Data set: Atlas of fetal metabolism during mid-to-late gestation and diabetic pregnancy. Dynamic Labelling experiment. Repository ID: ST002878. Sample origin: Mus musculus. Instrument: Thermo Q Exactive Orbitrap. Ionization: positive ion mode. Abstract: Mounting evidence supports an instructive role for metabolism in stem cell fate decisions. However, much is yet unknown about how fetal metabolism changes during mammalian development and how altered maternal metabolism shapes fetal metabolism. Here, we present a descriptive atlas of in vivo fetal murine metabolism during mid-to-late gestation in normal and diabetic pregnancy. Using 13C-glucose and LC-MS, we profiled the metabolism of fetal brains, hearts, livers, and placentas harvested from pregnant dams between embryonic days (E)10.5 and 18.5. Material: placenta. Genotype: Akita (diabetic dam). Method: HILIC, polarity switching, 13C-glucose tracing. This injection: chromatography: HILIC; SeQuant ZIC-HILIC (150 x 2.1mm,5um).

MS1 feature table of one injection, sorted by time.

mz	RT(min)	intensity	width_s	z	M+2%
659.9765	11.65	5.8e3	31	-	-
202.8853	11.65	4.0e3	106	-	-
138.0659	11.65	3.6e3	203	-	-
128.0817	11.65	3.4e3	58	-	-
324.8977	11.65	3.1e3	62	-	-
85.0652	11.65	3.0e3	55	-	-
376.2576	11.65	2.7e3	24	-	-
144.9271	11.71	5.4e4	180	-	-
714.6402	11.71	1.3e4	31	-	-
189.1497	11.71	1.2e4	10	-	-
242.9065	11.71	1.1e4	167	-	-
714.8080	11.71	1.0e4	34	-	-
714.5573	11.71	1.0e4	41	3	-
714.9739	11.71	7.2e3	27	-	-
366.8724	11.71	6.5e3	149	-	-
659.7442	11.71	6.2e3	24	-	-
240.1699	11.71	5.4e3	170	-	-
116.0980	11.71	5.2e3	17	-	-
714.3888	11.71	4.3e3	20	-	-
383.8748	11.71	3.6e3	106	-	-
415.2096	11.71	3.1e3	106	-	-
255.2307	11.71	3.1e3	27	-	-
265.9174	11.71	2.7e3	55	-	-
194.1364	11.71	2.6e3	31	-	-
175.1437	11.76	2.1e4	20	-	-
714.7243	11.76	1.5e4	27	-	-
144.1380	11.76	1.3e4	34	-	-
779.5162	11.76	6.8e3	34	-	-
316.1871	11.76	6.7e3	82	-	-
202.9330	11.76	5.9e3	116	-	-
146.9252	11.76	4.4e3	167	-	-
224.8806	11.76	4.1e3	79	-	-
209.1532	11.76	3.8e3	206	-	-
98.0715	11.76	2.8e3	27	-	-
242.8777	11.76	2.6e3	55	-	-
134.0710	11.76	2.3e3	28	-	-
190.1565	11.82	1.0e4	17	-	-
212.1086	11.82	7.0e3	31	-	-
779.4249	11.82	7.0e3	44	-	-
659.6678	11.82	6.4e3	24	-	-
